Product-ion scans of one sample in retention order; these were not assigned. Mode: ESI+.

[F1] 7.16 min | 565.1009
peak_mz	intensity %
317.066	100
318.068	27
127.041	14
159.028	10
85.027	9
145.047	6
105.017	6
109.029	5
69.032	5
81.031	3
87.008	3
99.039	3
97.029	2
231.047	2
147.043	2

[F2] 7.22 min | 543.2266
peak_mz	intensity %
169.121	100
177.054	72
123.117	31
121.102	24
331.207	23
331.167	20
149.093	19
311.147	18
167.108	15
179.070	15
81.071	13
151.105	12
170.125	11
93.073	10
141.125	10
197.078	10
327.156	10
332.179	10
313.157	10
187.124	10
179.104	9
489.202	9
127.038	9
195.081	9
293.150	8
149.058	8
159.070	7
187.167	6

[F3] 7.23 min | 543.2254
peak_mz	intensity %
169.120	100
177.054	72
123.117	33
121.102	22
175.041	22
331.173	19
345.170	16
81.069	16
295.158	14
195.068	13
179.072	13
167.107	12
151.114	11
149.106	10
489.211	10
332.178	10
311.144	9
313.162	9
178.057	8
149.056	8
327.198	7
93.070	7
296.163	7
170.128	7
159.046	6
193.074	5
127.043	5
417.199	5

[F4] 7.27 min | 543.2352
peak_mz	intensity %
177.055	100
169.122	98
123.118	42
331.182	29
121.101	27
149.094	22
167.106	21
170.124	17
127.038	15
195.074	15
175.040	14
345.167	13
149.058	13
179.074	13
151.114	12
197.074	12
93.069	11
295.147	11
311.154	11
178.059	10
507.214	9
81.068	9
124.116	9
177.106	9
329.143	8
341.159	8
141.134	8
490.214	8

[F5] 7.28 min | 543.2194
peak_mz	intensity %
177.055	100
169.123	81
123.114	47
121.101	41
331.166	37
179.069	32
167.105	28
327.160	22
175.034	20
178.054	19
195.064	18
489.212	16
149.057	16
311.155	15
170.124	14
149.096	14
332.176	13
109.030	12
107.081	11
127.039	11
159.040	11
507.232	10
197.078	10
345.172	9
81.070	9
150.084	8
313.134	8
187.132	7

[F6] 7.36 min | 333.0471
peak_mz	intensity %
301.031	100
315.042	83
166.993	64
318.037	58
255.031	49
83.084	41
227.136	37
229.138	37
113.092	35
253.169	34
241.102	31
287.046	31
127.119	30
215.215	30
179.101	29
199.115	29
159.074	28

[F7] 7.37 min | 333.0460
peak_mz	intensity %
318.035	100
261.061	32
301.040	31
148.986	30
177.088	29
111.056	28
153.020	28
287.050	27
303.052	26
256.041	24
247.088	23
315.045	22
304.033	21
185.096	21
137.026	20
171.105	19
290.006	19
253.156	19
269.071	18
149.068	18
201.095	17
271.155	17
273.043	17
282.083	17

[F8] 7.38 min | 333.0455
peak_mz	intensity %
318.032	100
303.043	35
171.081	34
255.042	26
301.027	24
287.052	21
315.048	20
200.049	19
137.018	19
290.041	18
319.028	18
317.011	18
319.071	18
231.142	17
273.039	17
197.097	15
223.102	15
299.142	15
262.049	15
109.097	14
183.104	14
246.097	14
71.051	13
181.005	13
200.112	13
229.121	13
159.079	12
255.097	12

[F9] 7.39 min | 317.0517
peak_mz	intensity %
302.040	100
303.042	28
147.079	26
229.117	19
213.122	17
145.095	17
168.010	17
201.124	16
71.049	16
136.089	16
171.031	16
185.093	15
271.092	15
209.146	14
171.077	13
304.072	13

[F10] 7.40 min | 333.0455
peak_mz	intensity %
318.036	100
301.029	25
315.047	16
255.026	15
287.057	14
320.047	12
319.038	11
71.053	10
259.055	9
303.045	8
211.107	8
181.011	7
223.116	7
290.036	7
153.019	7
137.023	6
185.099	6
95.095	5
131.083	5
150.059	5
121.109	5
137.060	5
85.029	5
85.064	5
139.041	5
211.149	5
318.140	5
149.054	4

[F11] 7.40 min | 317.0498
peak_mz	intensity %
302.043	100
303.046	30
137.057	14
168.002	12
173.097	10
161.093	9
216.170	7
256.069	6

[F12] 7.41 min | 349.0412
peak_mz	intensity %
303.048	100
304.054	19
271.026	17
299.015	8
111.106	6
137.018	5
199.115	5
257.076	5
217.108	5
260.033	5
219.068	4
273.034	4
285.141	4
272.052	4
221.023	3
289.034	3
175.078	3
237.121	3

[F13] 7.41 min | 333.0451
peak_mz	intensity %
318.034	100
301.032	19
255.032	18
315.058	16
287.052	10
137.022	10
319.043	9
135.046	9
303.041	9
153.017	9
183.032	8
257.044	8
123.115	8
167.004	8
316.069	7
317.036	6
259.059	6
273.041	6
305.071	6
318.164	6
304.053	5
302.053	5
161.090	5
272.031	5
171.081	5
181.021	5
123.010	5
289.062	5

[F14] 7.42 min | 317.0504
peak_mz	intensity %
302.041	100
303.054	15
168.002	14
137.033	8
285.072	6
211.101	5
257.040	5
304.070	5
82.081	5
288.063	5
123.010	4
97.060	4
171.097	4
177.132	4

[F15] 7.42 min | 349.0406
peak_mz	intensity %
303.049	100
271.016	14
271.045	12
303.138	9
304.057	9
299.014	9
300.015	7
227.140	6
205.142	5
305.046	5
331.053	5
272.072	5
227.097	5
149.099	5
288.028	5
290.032	5
123.124	4
289.029	4
329.154	4
127.114	4
215.049	4
288.066	4
247.059	4
244.114	4
217.113	4
257.041	4
243.180	4
260.037	4

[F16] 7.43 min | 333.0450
peak_mz	intensity %
318.037	100
315.050	43
287.053	30
255.029	28
301.037	26
319.036	17
137.024	12
166.996	12
257.042	9
121.032	8
181.015	8
273.032	8
317.030	8
301.091	8
153.020	8
149.029	7
213.116	7
159.081	7
123.117	7
305.055	7
148.982	6
288.051	6
217.071	6
125.065	6
215.111	6
150.040	6
281.351	6
178.076	5

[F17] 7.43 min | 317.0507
peak_mz	intensity %
302.041	100
303.043	15
168.006	10
285.037	5
171.080	2
169.019	2
177.060	2

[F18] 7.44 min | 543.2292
peak_mz	intensity %
169.122	100
331.173	46
123.117	36
177.054	11
195.060	9
170.126	9
151.112	8
332.175	8
81.069	8
149.056	7
313.167	7
187.135	6
295.157	6
127.040	5
86.100	5
141.132	4
97.104	4
124.121	3
299.153	3
314.157	3
85.027	3
171.129	3
175.042	3
345.178	3
95.084	3
332.236	2
109.028	2
166.098	2

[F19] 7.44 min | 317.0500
peak_mz	intensity %
302.042	100
303.043	16
168.006	11
135.041	4
137.021	3
183.033	3
287.053	3
285.036	3

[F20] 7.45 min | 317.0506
peak_mz	intensity %
302.040	100
303.045	18
168.005	9
169.010	4
137.021	3

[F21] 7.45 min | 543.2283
peak_mz	intensity %
169.121	100
123.115	34
331.172	30
170.126	15
177.056	12
313.167	10
81.069	9
151.110	9
187.135	8
195.063	8
332.172	7
295.166	5
141.124	4
167.067	4
277.143	4
127.039	4
124.120	4
149.059	4
489.198	3
159.045	3
121.071	3
97.025	3
145.119	3
263.228	3
95.085	2
327.148	2
179.067	2
97.101	2

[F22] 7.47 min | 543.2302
peak_mz	intensity %
169.121	100
331.175	29
123.115	24
177.051	13
127.038	9
149.056	9
313.163	7
170.126	7
332.178	6
81.068	6
187.129	5
151.109	5
295.175	4
141.127	4
345.167	3
97.099	3
159.045	3
195.063	3
103.087	3
178.056	3
278.138	3
139.115	3
295.138	3
167.074	3
489.193	3
171.127	3
453.187	3
109.027	3

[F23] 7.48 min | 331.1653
peak_mz	intensity %
315.048	100
287.054	80
301.032	59
255.028	47
318.033	38
123.116	30
257.042	28
167.000	27
273.042	21
137.022	20
135.043	17
316.049	15
81.070	13
153.019	13
303.052	13
148.985	11
288.057	10
93.069	10
302.038	10
159.087	9
123.010	8
274.049	8
181.016	7
318.118	7
85.025	6
256.045	6
168.009	6
257.117	6

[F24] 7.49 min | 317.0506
peak_mz	intensity %
302.041	100
303.041	18
168.002	10
285.038	6
135.044	4
304.050	3

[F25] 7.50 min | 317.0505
peak_mz	intensity %
302.040	100
303.043	23
168.003	8
285.039	4
153.016	3
135.043	2
304.054	2

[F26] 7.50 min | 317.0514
peak_mz	intensity %
302.040	100
303.046	16
168.003	7
285.047	5
304.043	3
137.032	3
287.105	2

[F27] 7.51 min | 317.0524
peak_mz	intensity %
302.042	100
303.041	21
168.008	8
285.045	5
304.051	4
137.023	4
153.023	3
123.009	3

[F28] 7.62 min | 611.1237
peak_mz	intensity %
147.043	100
163.035	20
303.050	19
291.086	12
309.091	9
164.040	8
148.050	7
149.050	7
479.215	7
555.421	6
341.173	6
119.048	5
287.065	5

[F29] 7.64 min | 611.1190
peak_mz	intensity %
147.043	100
303.049	17
309.094	13
148.048	10
291.087	9
163.039	9
165.050	5
261.229	5
237.228	4
292.090	4
119.045	4
201.123	3
305.088	3

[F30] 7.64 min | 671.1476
peak_mz	intensity %
207.065	100
339.129	22
303.056	17
369.116	15
208.069	12
347.076	12
347.128	11
177.056	10
175.037	9
671.149	7
351.113	7
653.257	5
348.080	5
370.182	5
669.228	5
163.035	4

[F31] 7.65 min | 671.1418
peak_mz	intensity %
207.065	100
177.055	31
347.072	23
339.104	16
303.050	14
369.115	12
208.068	11
175.034	9
351.113	7
370.110	7
340.111	6
304.048	6
63.025	5
147.067	5
247.066	5
278.083	5
333.067	5
178.066	4
177.131	4

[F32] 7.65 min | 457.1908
peak_mz	intensity %
191.142	100
147.118	24
192.149	19
127.041	11
149.133	10
211.160	10
85.029	7
135.110	7
361.152	6
192.202	6
173.134	6
69.032	5
145.046	5
62.058	5

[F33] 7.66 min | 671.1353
peak_mz	intensity %
207.065	100
177.057	18
347.074	17
208.068	16
339.106	15
303.042	13
369.122	13
348.070	8
351.111	8
163.045	5
340.108	4
371.727	4
97.031	3
339.223	3
71.054	3
146.026	3
208.148	3
352.093	3
370.133	3

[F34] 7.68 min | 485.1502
peak_mz	intensity %
177.054	100
71.048	30
85.027	23
178.055	16
129.056	11
339.106	8
262.038	7
147.059	7
289.087	6
177.118	6
219.177	6
221.118	5
163.150	5
195.165	5
149.052	5

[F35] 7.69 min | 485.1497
peak_mz	intensity %
177.053	100
85.028	23
178.054	20
129.056	17
71.054	16
147.066	12
127.042	11
339.103	10
206.139	6
195.070	5

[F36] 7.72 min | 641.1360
peak_mz	intensity %
177.056	100
178.060	15
339.114	12
321.089	10
303.051	9
179.055	5
195.061	5
211.072	4
233.122	3
127.036	3
263.125	3
145.027	3

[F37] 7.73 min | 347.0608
peak_mz	intensity %
332.054	100
314.041	88
286.045	65
333.059	24
315.035	18
209.097	17
314.118	17
258.051	13
147.080	13
287.051	12
297.022	10
232.046	10
85.078	9
227.113	9
215.102	8
243.140	8
237.155	8
271.134	8
185.093	8
303.046	8
317.119	8
69.035	8
331.052	8

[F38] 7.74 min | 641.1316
peak_mz	intensity %
177.055	100
303.046	13
321.095	11
178.057	11
339.107	11
145.027	5
304.057	4
117.032	2

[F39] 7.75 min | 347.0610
peak_mz	intensity %
332.051	100
314.041	68
286.046	61
258.046	19
333.054	17
315.042	13
287.051	8
331.042	7
304.043	4
259.059	4
303.049	3
316.044	3
288.062	3
147.141	3
334.067	3
215.064	3
302.049	3
239.098	2
285.940	2
318.133	2

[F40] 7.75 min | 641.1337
peak_mz	intensity %
177.055	100
303.049	17
339.102	14
178.059	13
321.093	9
145.026	3
304.053	3

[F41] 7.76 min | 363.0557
peak_mz	intensity %
345.061	100
317.068	52
331.044	40
285.035	38
346.059	30
313.038	21
287.056	15
319.078	13
318.063	12
137.024	11
296.030	10
302.054	10
314.037	10
274.035	9
332.047	9
286.043	8
138.027	8
253.111	7
330.035	7
95.066	7
149.011	7
150.027	6
243.090	6
165.023	6
303.052	6
215.065	6
273.074	6
231.068	6

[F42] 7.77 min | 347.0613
peak_mz	intensity %
332.053	100
314.041	73
286.048	60
258.051	17
333.057	14
315.045	13
287.051	10
331.047	5
297.032	3
303.049	3
137.024	2
334.057	2
259.053	2
345.060	2
302.041	2

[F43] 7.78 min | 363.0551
peak_mz	intensity %
345.059	100
317.062	41
285.040	30
137.020	27
331.044	23
313.034	21
346.070	17
302.042	12
287.058	12
318.063	7
153.024	6
303.045	5
150.034	5
289.072	5
274.050	5
330.036	4
286.062	4
246.056	4
257.050	4
304.058	4
332.058	4
245.036	3
319.064	3
298.052	3
347.086	3
295.035	3
143.076	3
314.036	3

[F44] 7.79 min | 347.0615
peak_mz	intensity %
332.051	100
314.041	69
286.047	55
333.054	18
258.051	16
315.046	13
287.050	11
331.044	6
334.053	3
137.022	3
259.053	2

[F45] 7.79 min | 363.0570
peak_mz	intensity %
345.060	100
317.065	57
285.038	31
331.044	21
346.063	20
313.038	16
302.038	15
137.023	15
287.057	15
150.029	10
286.042	8
303.050	6
314.040	6
304.049	5
270.014	5
318.065	5
153.017	5
319.082	5
330.048	4
289.056	4
332.065	4
181.015	4
295.037	3
245.053	3
271.055	3
229.047	3
257.044	3
260.064	3

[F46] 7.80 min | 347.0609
peak_mz	intensity %
332.052	100
314.041	74
286.047	62
258.051	17
333.054	17
315.045	13
287.049	11
331.044	7
334.061	3
137.022	3
303.051	2
302.047	2

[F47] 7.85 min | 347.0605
peak_mz	intensity %
332.052	100
314.042	67
286.046	57
333.057	17
258.050	16
315.044	12
287.048	10
331.045	7
137.024	3
259.053	2
297.039	2
303.049	2
334.060	2

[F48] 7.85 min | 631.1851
peak_mz	intensity %
167.108	100
303.048	97
149.094	92
81.068	54
311.144	36
329.156	26
304.051	26
293.134	23
168.105	18
311.187	12
273.310	8
93.068	8
121.109	8
377.159	8
312.218	7
305.052	6
312.152	6
168.136	6
113.090	5

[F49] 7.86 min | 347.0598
peak_mz	intensity %
332.052	100
314.041	69
286.046	54
333.055	16
258.051	15
315.045	14
287.051	7
331.042	7
259.056	3
334.055	3
303.048	2
137.025	2
316.047	2

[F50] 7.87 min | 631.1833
peak_mz	intensity %
303.046	100
149.095	87
167.107	69
81.069	38
311.150	33
329.162	31
293.132	22
150.100	17
168.108	16
304.060	14
121.100	12
139.108	10
93.067	8
330.165	8
111.042	6
127.037	6
145.052	4
312.146	4
329.238	4
312.182	4
237.077	3
145.089	3
241.293	3
311.254	3

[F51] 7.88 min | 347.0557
peak_mz	intensity %
332.051	100
314.041	71
286.048	56
333.054	18
258.052	16
315.047	13
287.047	10
331.046	8
302.041	3
137.024	3
334.062	3
259.049	2
297.036	2

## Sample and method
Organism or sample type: Eremophila spuria
Acquired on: micrOTOF-Q II
Study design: Leaf extracts of 291 species and subspecies of the plant tribe Myoporeae, mainly Eremophila, were profiled by untargeted LC-MS/MS to build a molecular network of chemical diversity. Samples are grouped by phylogenetic clade, leaf traits, pollination, distribution and traditional use. Pooled QC samples are included.
Material: leaf extract
Phylogenetic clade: h12
Setting: eremean
Dataset: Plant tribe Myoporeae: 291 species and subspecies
